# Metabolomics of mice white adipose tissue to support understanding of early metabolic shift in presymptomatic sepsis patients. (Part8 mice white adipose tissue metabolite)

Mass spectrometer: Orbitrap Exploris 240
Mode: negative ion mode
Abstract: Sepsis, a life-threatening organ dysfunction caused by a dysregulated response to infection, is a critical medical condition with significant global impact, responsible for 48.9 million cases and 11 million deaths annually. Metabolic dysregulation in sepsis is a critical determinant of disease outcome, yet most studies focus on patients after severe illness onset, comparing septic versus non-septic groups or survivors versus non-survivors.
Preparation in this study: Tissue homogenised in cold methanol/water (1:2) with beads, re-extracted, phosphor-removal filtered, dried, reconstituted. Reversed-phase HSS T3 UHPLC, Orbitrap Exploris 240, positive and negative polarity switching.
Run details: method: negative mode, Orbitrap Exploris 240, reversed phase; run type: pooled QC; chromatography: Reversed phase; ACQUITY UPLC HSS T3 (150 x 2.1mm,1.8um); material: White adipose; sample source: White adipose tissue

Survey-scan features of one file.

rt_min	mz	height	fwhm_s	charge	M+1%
9.01	171.886	3.7e4	9	-	-
9.02	318.798	5.0e4	47	-	-
9.02	256.867	3.8e4	14	-	-
9.02	398.887	3.3e4	16	-	-
9.03	75.009	4.1e4	8	-	-
9.03	159.009	3.5e4	12	-	-
9.03	480.811	3.4e4	11	-	-
9.03	450.841	3.1e4	11	-	-
9.04	94.917	4.3e4	17	-	-
9.04	407.879	3.6e4	18	-	-
9.04	318.872	3.4e4	18	-	-
9.05	418.130	1.0e5	3	-	-
9.05	398.072	9.4e4	3	-	-
9.05	410.098	6.5e4	3	-	-
9.05	400.069	5.9e4	3	-	-
9.05	421.079	5.1e4	3	-	-
9.05	285.207	4.1e4	3	-	-
9.05	518.831	3.6e4	17	-	-
9.05	141.936	3.2e4	20	-	-
9.07	550.125	7.2e4	3	-	-
9.07	489.175	6.0e4	3	-	-
9.07	308.864	4.2e4	11	-	-
9.08	482.138	1.0e5	5	-	-
9.08	151.884	8.6e4	58	-	-
9.08	421.188	6.8e4	4	-	-
9.08	417.208	6.2e4	5	-	-
9.08	112.988	5.5e4	5	-	-
9.08	383.221	4.9e4	5	-	-
9.08	505.245	4.6e4	3	-	-
9.08	384.874	4.5e4	12	-	-
9.08	434.137	4.4e4	3	-	-
9.08	593.099	4.3e4	3	-	-
9.08	582.137	4.2e4	3	-	-
9.08	484.136	3.7e4	5	-	-
9.08	499.130	3.6e4	3	-	-
9.08	159.893	3.5e4	11	-	-
9.09	514.148	1.2e5	5	-	-
9.09	738.022	5.9e4	4	-	-
9.09	455.188	5.4e4	6	-	-
9.09	480.140	4.4e4	5	-	-
9.09	490.169	4.3e4	3	-	-
9.09	141.868	4.2e4	48	-	-
9.09	492.167	3.7e4	4	-	-
9.09	240.855	3.7e4	16	-	-
9.10	498.104	4.6e4	3	-	-
9.10	343.893	3.9e4	5	-	-
9.10	363.883	3.8e4	5	-	-
9.10	127.942	3.7e4	5	-	-
9.10	202.929	3.4e4	7	-	-
9.11	146.966	8.5e4	239	-	-
9.11	164.836	7.2e4	30	-	-
9.11	617.767	4.0e4	9	-	-
9.11	256.921	3.4e4	13	-	-
9.11	678.797	3.1e4	5	-	-
9.13	102.934	8.1e4	7	-	-
9.13	152.978	3.4e4	8	-	-
9.14	542.249	1.6e5	4	-	-
9.14	522.192	9.3e4	4	-	-
9.14	545.197	6.2e4	3	-	-
9.14	555.226	6.1e4	3	-	-
9.14	524.189	5.5e4	3	-	-
9.14	104.929	3.5e4	7	-	-
9.15	462.878	1.0e5	147	-	-
9.15	209.919	3.4e4	7	-	-
9.16	219.951	6.8e4	9	-	-
9.16	657.749	3.9e4	36	-	-
9.16	207.931	3.9e4	9	-	-
9.16	174.926	3.6e4	5	-	-
9.16	474.192	3.1e4	9	-	-
9.18	163.897	9.9e4	5	-	-
9.18	271.228	4.9e4	7	-	-
9.18	147.947	4.5e4	20	-	-
9.18	83.931	4.1e4	14	-	-
9.18	342.854	4.0e4	45	-	-
9.18	248.922	3.8e4	27	-	-
9.18	133.904	3.4e4	7	-	-
9.18	410.812	3.1e4	8	-	-
9.19	489.214	1.8e5	4	1	16
9.19	133.907	1.4e5	24	-	-
9.19	557.201	9.4e4	5	-	-
9.19	223.901	9.4e4	18	-	-
9.19	269.877	5.9e4	12	-	-
9.19	158.939	5.3e4	9	-	-
9.19	406.122	5.2e4	5	-	-
9.19	635.144	4.9e4	3	-	-
9.19	183.856	4.8e4	5	-	-
9.19	198.932	4.6e4	100	-	-
9.19	165.844	4.5e4	5	-	-
9.19	283.856	4.2e4	6	-	-
9.19	227.902	4.0e4	17	-	-
9.19	357.922	4.0e4	8	-	-
9.19	538.801	4.0e4	7	-	-
9.20	223.902	1.2e5	7	-	-
9.20	506.205	1.0e5	4	-	-
9.20	567.157	5.9e4	3	-	-
9.20	186.888	3.9e4	20	-	-
9.20	756.741	3.5e4	64	-	-
9.20	203.074	3.4e4	9	-	-
9.21	219.951	9.0e4	18	-	-
9.21	416.150	5.1e4	5	-	-
9.21	530.792	4.8e4	47	-	-
9.21	624.707	3.6e4	21	-	-
9.21	124.891	3.1e4	5	-	-
9.22	166.994	4.1e4	9	-	-
9.22	672.780	3.7e4	27	-	-
9.22	186.934	3.6e4	17	-	-
9.24	417.850	3.4e4	12	-	-
9.24	147.942	3.2e4	30	-	-
9.24	266.896	3.1e4	14	-	-
9.25	498.785	3.6e4	72	-	-
9.25	573.788	3.4e4	3	-	-
9.25	306.908	3.3e4	12	-	-
9.26	709.991	1.8e5	3	-	-
9.26	373.204	1.3e5	3	-	-
9.26	480.103	1.1e5	4	-	-
9.26	510.133	9.9e4	4	-	-
9.26	699.962	9.6e4	3	-	-
9.26	447.093	8.9e4	4	-	-
9.26	520.162	7.7e4	5	-	-
9.26	431.107	7.1e4	4	-	-
9.26	423.075	6.8e4	3	-	-
9.26	470.074	6.6e4	4	-	-
9.26	402.066	6.5e4	3	-	-
9.26	444.093	5.9e4	3	-	-
9.26	199.887	5.3e4	135	-	-
9.26	436.046	4.4e4	3	-	-
9.26	544.818	4.2e4	22	-	-
9.26	490.132	4.0e4	3	-	-
9.26	476.088	4.0e4	3	-	-
9.26	389.176	3.9e4	3	-	-
9.26	321.872	3.3e4	11	-	-
9.26	507.876	3.3e4	20	-	-
9.26	87.925	3.3e4	11	-	-
9.26	500.104	3.0e4	3	-	-
9.27	418.130	8.4e4	4	-	-
9.27	102.934	8.3e4	11	-	-
9.27	472.071	4.8e4	3	-	-
9.27	461.178	4.4e4	3	-	-
9.27	308.864	4.3e4	7	-	-
9.27	541.824	3.7e4	18	-	-
9.27	598.779	3.0e4	11	-	-
9.29	338.873	3.5e4	18	-	-
9.29	404.954	3.2e4	19	-	-
9.29	556.720	3.2e4	30	-	-
9.29	171.947	3.1e4	7	-	-
9.29	152.978	3.1e4	25	-	-
9.30	539.825	3.6e4	24	-	-
9.30	343.893	3.5e4	12	-	-
9.30	318.872	3.4e4	11	-	-
9.31	133.906	1.2e5	3	-	-
9.31	250.145	9.0e4	4	-	-
9.31	538.826	3.5e4	32	-	-
9.32	371.292	6.1e4	3	-	-
9.32	114.949	3.9e4	8	-	-
9.32	480.811	3.7e4	11	-	-
9.32	778.710	3.1e4	7	-	-
9.32	402.851	3.1e4	6	-	-
9.33	402.867	4.3e4	130	-	-
9.34	212.921	4.2e4	18	-	-
9.34	149.004	3.8e4	49	-	-
9.34	182.902	3.1e4	7	-	-
9.35	241.914	4.8e4	12	-	-
9.35	348.839	4.0e4	8	-	-
9.35	147.947	4.0e4	39	-	-
9.35	174.926	3.6e4	18	-	-
9.35	124.891	3.4e4	9	-	-
9.36	200.859	5.3e4	5	-	-
9.36	426.829	3.4e4	30	-	-
9.36	309.857	3.4e4	18	-	-
9.36	346.864	3.3e4	12	-	-
9.36	271.874	3.2e4	5	-	-
9.36	464.164	3.0e4	9	-	-
9.37	102.934	7.1e4	5	-	-
9.37	690.750	3.7e4	13	-	-
9.38	410.812	4.0e4	12	-	-
9.38	517.779	3.6e4	66	-	-
9.38	130.984	3.4e4	10	-	-
9.40	206.855	6.4e4	68	-	-
9.40	134.047	3.5e4	9	-	-
9.40	126.874	3.4e4	35	-	-
9.40	417.850	3.3e4	16	-	-
9.40	131.944	3.1e4	8	-	-
9.40	235.934	3.0e4	6	-	-
9.41	390.873	3.8e4	46	-	-
9.42	175.962	3.6e4	10	-	-
9.42	518.830	3.3e4	5	-	-
9.42	575.975	3.2e4	8	-	-
9.43	361.167	8.0e4	3	-	-
9.43	378.157	6.6e4	4	-	-
9.43	455.188	3.4e4	5	-	-
9.43	314.848	3.3e4	6	-	-
9.44	223.901	1.0e5	20	-	-
9.44	305.910	3.9e4	18	-	-
9.44	189.940	3.4e4	12	-	-
9.44	407.879	3.3e4	18	-	-
9.44	505.173	3.1e4	4	-	-
9.44	557.871	3.0e4	7	-	-
9.45	461.159	1.2e5	7	1	21
9.45	482.166	8.9e4	10	1	33
9.45	102.934	6.6e4	4	-	-
9.45	529.147	4.9e4	8	-	-
9.45	305.860	4.0e4	20	-	-
9.45	502.223	3.7e4	6	-	-
9.45	305.870	3.4e4	15	-	-
9.45	241.914	3.3e4	3	-	-
9.45	100.953	3.2e4	5	-	-
9.46	471.115	1.4e5	6	-	-
9.46	410.162	1.1e5	7	-	-
9.46	675.078	9.7e4	7	-	-
9.46	492.195	8.1e4	9	-	-
9.46	539.102	8.1e4	7	1	30
9.46	607.090	7.3e4	8	-	-
9.46	233.890	4.2e4	32	-	-
9.46	414.851	3.6e4	4	-	-
9.46	166.994	3.4e4	14	-	-
9.46	240.855	3.2e4	4	-	-
9.47	155.897	5.6e4	35	-	-
9.47	289.895	4.4e4	60	-	-
9.47	204.974	3.9e4	5	-	-
9.47	380.922	3.7e4	41	-	-
9.47	455.142	3.5e4	5	-	-
9.47	147.939	3.3e4	20	-	-
9.48	187.861	1.1e5	90	-	-
9.48	666.060	5.8e4	13	-	-
9.48	477.778	3.3e4	23	-	-
9.48	191.946	3.3e4	9	-	-
9.49	573.332	1.6e5	4	1	32
9.49	224.909	4.4e4	61	-	-
9.49	231.871	4.1e4	31	-	-
9.49	355.849	3.6e4	5	-	-
9.49	556.720	3.5e4	26	-	-
9.49	669.749	3.4e4	38	-	-
9.49	180.919	3.2e4	12	-	-
9.50	393.894	5.3e4	97	-	-
9.50	324.908	3.9e4	76	-	-
9.50	327.906	3.8e4	39	-	-
9.50	384.874	3.7e4	7	-	-
9.50	318.872	3.7e4	26	-	-
9.52	319.890	3.6e4	5	-	-
9.52	793.690	3.5e4	11	-	-
9.52	538.826	3.3e4	22	-	-
9.52	557.813	3.1e4	6	-	-
9.53	219.951	9.4e4	19	-	-
9.53	102.934	7.5e4	5	-	-
9.53	343.893	3.9e4	9	-	-
9.54	617.358	1.3e5	5	-	-
9.54	363.882	3.4e4	4	-	-
9.54	672.779	3.3e4	6	-	-
9.55	610.810	5.1e4	68	-	-
9.55	511.827	4.6e4	38	-	-
9.55	105.017	3.3e4	7	-	-
9.56	744.784	3.5e4	32	-	-
9.56	119.033	3.4e4	12	-	-
9.57	212.921	4.6e4	28	-	-
9.57	515.823	3.3e4	5	-	-
9.57	174.865	3.2e4	12	-	-
9.58	538.316	1.2e5	4	-	-
9.58	661.384	5.9e4	4	-	-
9.58	126.874	4.6e4	68	-	-
9.58	235.934	3.1e4	6	-	-
9.59	223.951	3.3e4	3	-	-
9.59	182.902	3.3e4	32	-	-
9.59	507.876	3.1e4	18	-	-
9.60	178.904	4.3e4	153	-	-
9.60	667.062	3.6e4	5	-	-
9.60	519.778	3.4e4	25	-	-
9.60	764.695	3.1e4	3	-	-
9.61	216.870	3.7e4	12	-	-
9.61	136.906	3.4e4	10	-	-
9.61	246.908	3.4e4	11	-	-
9.62	102.933	5.8e4	5	-	-
9.62	538.801	4.4e4	17	-	-
9.62	468.817	3.7e4	6	-	-
9.62	146.884	3.3e4	20	-	-
9.63	497.850	4.7e4	41	-	-
9.63	672.780	4.1e4	54	-	-
9.63	630.765	3.2e4	5	-	-
9.65	372.900	3.5e4	20	-	-
9.66	175.961	3.6e4	18	-	-
9.67	518.831	3.6e4	15	-	-
9.67	355.849	3.4e4	7	-	-
9.68	219.950	8.1e4	18	-	-
9.68	121.923	3.6e4	38	-	-
9.68	346.863	3.5e4	12	-	-
9.68	357.922	3.5e4	21	-	-
9.68	236.920	3.1e4	12	-	-
9.69	200.859	6.6e4	6	-	-
9.69	106.944	5.5e4	53	-	-
9.69	218.952	3.3e4	27	-	-
9.69	515.823	3.1e4	9	-	-
9.70	197.902	4.8e4	35	-	-
9.70	480.811	4.3e4	25	-	-
9.70	186.934	3.7e4	7	-	-
9.70	679.705	3.5e4	7	-	-
9.71	343.893	4.3e4	18	-	-
9.71	407.879	3.8e4	11	-	-
9.71	147.939	3.7e4	53	-	-
9.72	294.954	4.9e4	97	-	-
9.72	403.849	4.0e4	30	-	-
9.72	309.857	3.9e4	35	-	-
9.72	496.790	3.2e4	18	-	-
9.73	573.789	4.7e4	26	-	-
9.74	576.862	4.8e4	107	-	-
9.74	530.792	3.3e4	11	-	-
9.76	507.876	4.1e4	45	-	-
9.76	616.767	3.5e4	12	-	-
9.76	384.874	3.4e4	17	-	-
9.76	127.942	3.3e4	16	-	-
9.77	223.901	7.4e4	3	-	-
9.77	541.824	4.4e4	28	-	-
9.77	494.816	3.2e4	23	-	-
9.77	256.920	3.2e4	7	-	-
9.78	274.960	4.2e4	18	-	-
9.79	582.881	4.3e4	33	-	-
9.79	474.192	3.3e4	5	-	-
9.79	338.874	3.2e4	15	-	-
9.79	166.994	3.1e4	13	-	-
9.80	233.890	4.1e4	33	-	-
9.80	214.880	3.5e4	7	-	-
9.80	673.742	3.3e4	11	-	-
9.80	748.724	3.2e4	7	-	-
9.81	325.907	3.7e4	66	-	-
9.81	557.813	3.0e4	9	-	-
9.82	130.984	3.3e4	8	-	-
9.82	126.905	3.3e4	10	-	-
9.82	231.871	3.3e4	21	-	-
9.82	398.887	3.1e4	14	-	-
9.82	189.940	3.1e4	6	-	-
9.83	353.212	4.7e4	3	-	-
9.84	223.900	1.1e5	15	-	-
9.84	342.854	4.1e4	23	-	-
9.84	251.938	3.8e4	22	-	-
9.84	519.778	3.4e4	12	-	-
9.85	690.750	3.4e4	27	-	-
9.85	141.868	3.1e4	5	-	-
9.87	102.934	8.5e4	7	-	-
9.87	214.926	3.1e4	9	-	-
9.88	197.902	3.9e4	18	-	-
9.88	203.074	3.0e4	3	-	-
9.89	394.817	3.9e4	41	-	-
9.89	624.707	3.7e4	18	-	-
9.90	346.863	4.3e4	49	-	-
9.91	754.739	5.3e4	8	-	-
9.91	228.897	4.4e4	9	-	-
9.91	117.000	3.5e4	22	-	-
9.91	538.826	3.4e4	8	-	-
9.92	464.879	3.4e4	9	-	-
9.92	305.870	3.3e4	8	-	-
9.93	173.876	3.6e4	5	-	-
9.94	294.880	5.2e4	76	-	-
9.94	405.193	4.6e4	3	-	-
9.94	327.906	3.5e4	32	-	-
9.94	347.841	3.1e4	21	-	-
9.94	468.817	3.1e4	13	-	-
9.95	216.883	8.1e4	80	-	-
9.95	452.923	5.7e4	34	-	-
9.95	187.097	3.8e4	19	-	-
9.96	530.792	3.3e4	5	-	-
9.98	102.934	7.1e4	5	-	-
9.98	266.896	4.5e4	67	-	-
9.99	619.016	6.8e4	4	-	-
9.99	619.767	5.2e4	15	-	-
10.00	372.901	3.6e4	13	-	-
10.00	214.880	3.1e4	8	-	-
10.01	200.859	6.6e4	6	-	-
10.01	183.856	6.3e4	5	-	-
10.01	171.947	3.6e4	37	-	-
10.01	131.944	3.5e4	23	-	-
10.01	474.193	3.4e4	15	-	-
10.01	365.885	3.1e4	13	-	-
10.02	588.331	9.6e4	4	-	-
10.02	101.981	5.8e4	28	-	-
10.02	594.838	3.6e4	6	-	-
10.02	515.824	3.2e4	14	-	-
10.02	608.735	3.1e4	8	-	-
10.03	564.331	1.7e5	4	1	35
10.03	485.130	5.5e4	6	-	-
10.03	258.890	4.0e4	25	-	-
10.03	100.953	3.4e4	11	-	-
10.04	407.187	1.4e5	7	1	29
10.04	424.178	4.3e4	6	-	-
10.04	344.864	4.2e4	17	-	-
10.04	553.119	4.1e4	5	-	-
10.04	392.894	3.9e4	16	-	-
10.04	343.893	3.8e4	19	-	-
10.04	689.093	3.8e4	4	-	-
10.04	262.888	3.7e4	3	-	-
10.05	370.040	6.1e4	3	-	-
10.05	341.076	6.0e4	3	-	-
10.05	475.175	5.7e4	7	-	-
10.05	621.105	4.5e4	3	-	-
10.05	511.819	3.9e4	5	-	-
10.05	204.897	3.7e4	28	-	-
10.05	517.779	3.3e4	4	-	-
10.05	256.921	3.3e4	28	-	-
10.05	321.872	3.1e4	13	-	-
10.06	308.864	4.4e4	34	-	-
10.06	417.849	3.4e4	14	-	-
10.06	141.868	3.2e4	10	-	-
10.07	224.909	3.6e4	7	-	-
